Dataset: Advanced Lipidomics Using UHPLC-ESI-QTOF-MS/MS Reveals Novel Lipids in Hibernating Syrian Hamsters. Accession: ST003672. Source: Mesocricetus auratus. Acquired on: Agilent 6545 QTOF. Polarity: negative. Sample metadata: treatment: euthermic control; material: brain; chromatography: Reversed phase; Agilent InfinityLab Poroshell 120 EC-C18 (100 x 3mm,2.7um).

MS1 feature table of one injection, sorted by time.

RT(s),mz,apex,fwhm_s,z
699,594.546,1.3e3,2,-
699,1102.852,1.1e3,2,-
699,968.637,1.1e3,2,-
699,883.612,9.4e2,2,-
699,482.429,9.0e2,2,-
700,395.313,4.7e3,15,-
700,855.580,4.0e3,4,1
700,822.563,3.2e3,4,-
700,704.573,2.1e3,12,-
700,1094.918,1.5e3,2,-
700,1012.633,1.4e3,3,-
700,1138.657,1.1e3,2,-
700,864.572,3.8e3,19,-
700,702.602,3.6e3,5,-
700,764.559,3.3e3,4,1
700,983.016,2.5e3,3,-
700,1072.655,2.0e3,2,1
700,946.576,1.9e3,18,-
700,852.631,1.8e3,3,1
700,708.614,1.6e3,4,-
700,879.651,1.6e3,5,-
700,705.575,1.5e3,6,-
700,1065.667,1.0e3,2,-
700,807.592,9.2e2,3,-
700,110.991,9.1e2,4,-
700,306.218,8.9e2,38,-
700,131.034,8.1e2,5,-
701,901.662,4.5e3,5,1
701,983.664,2.2e3,4,1
701,369.300,2.1e3,46,-
701,582.389,2.0e3,7,-
701,646.552,1.5e3,3,-
701,639.520,1.3e3,2,-
701,878.649,1.1e3,3,-
701,1028.579,1.0e3,18,-
701,242.176,9.3e2,9,-
701,868.001,9.1e2,42,-
701,673.572,3.0e3,4,1
701,383.315,2.0e3,22,-
701,297.279,1.9e3,28,-
701,396.315,1.4e3,17,-
701,139.022,1.2e3,31,-
701,102.974,1.2e3,33,-
701,253.081,1.1e3,57,-
702,827.623,4.5e3,5,1
702,863.683,4.0e3,4,1
702,158.974,1.9e3,14,-
702,876.566,1.9e3,10,-
702,724.579,1.9e3,31,-
702,751.571,1.8e3,10,-
702,927.673,1.7e3,2,1
702,678.547,1.6e3,4,-
702,309.172,1.6e3,16,-
702,696.609,1.4e3,4,-
702,610.574,1.1e3,4,-
702,212.063,9.5e2,22,-
702,1034.825,8.8e2,2,-
702,466.308,6.3e3,40,-
702,916.618,5.9e3,3,1
702,887.656,5.6e3,4,1
702,884.685,5.4e3,4,1
702,578.551,4.4e3,3,1
702,888.586,4.1e3,4,1
702,425.362,3.6e3,40,1
702,838.556,3.3e3,21,1
702,282.251,3.0e3,401,-
702,981.665,2.9e3,2,-
702,1002.646,2.1e3,3,1
702,889.691,2.1e3,4,1
702,966.684,2.1e3,4,1
702,836.558,1.7e3,3,-
702,919.624,1.7e3,4,-
702,938.653,1.5e3,5,-
702,1040.906,1.5e3,2,-
702,583.376,1.3e3,10,-
702,945.688,1.3e3,3,-
702,862.822,1.3e3,2,-
702,383.351,1.1e3,27,-
702,902.598,1.1e3,6,-
702,663.521,1.1e3,15,-
702,839.637,1.0e3,2,-
702,419.238,1.0e3,9,-
702,655.561,1.0e3,4,-
702,676.547,9.4e2,9,-
702,1084.646,9.1e2,2,-
702,288.029,9.0e2,6,-
703,652.587,4.1e3,7,1
703,521.274,3.5e3,19,1
703,511.016,3.1e3,10,-
703,691.552,2.0e3,13,-
703,447.269,1.7e3,12,-
703,483.302,1.4e3,16,-
703,664.572,1.4e3,2,-
703,489.250,1.4e3,17,-
703,675.022,1.2e3,7,-
703,394.317,1.2e3,16,-
703,518.383,1.1e3,3,-
703,923.655,9.6e2,6,-
703,648.285,8.4e2,2,-
703,240.968,7.4e2,2,-
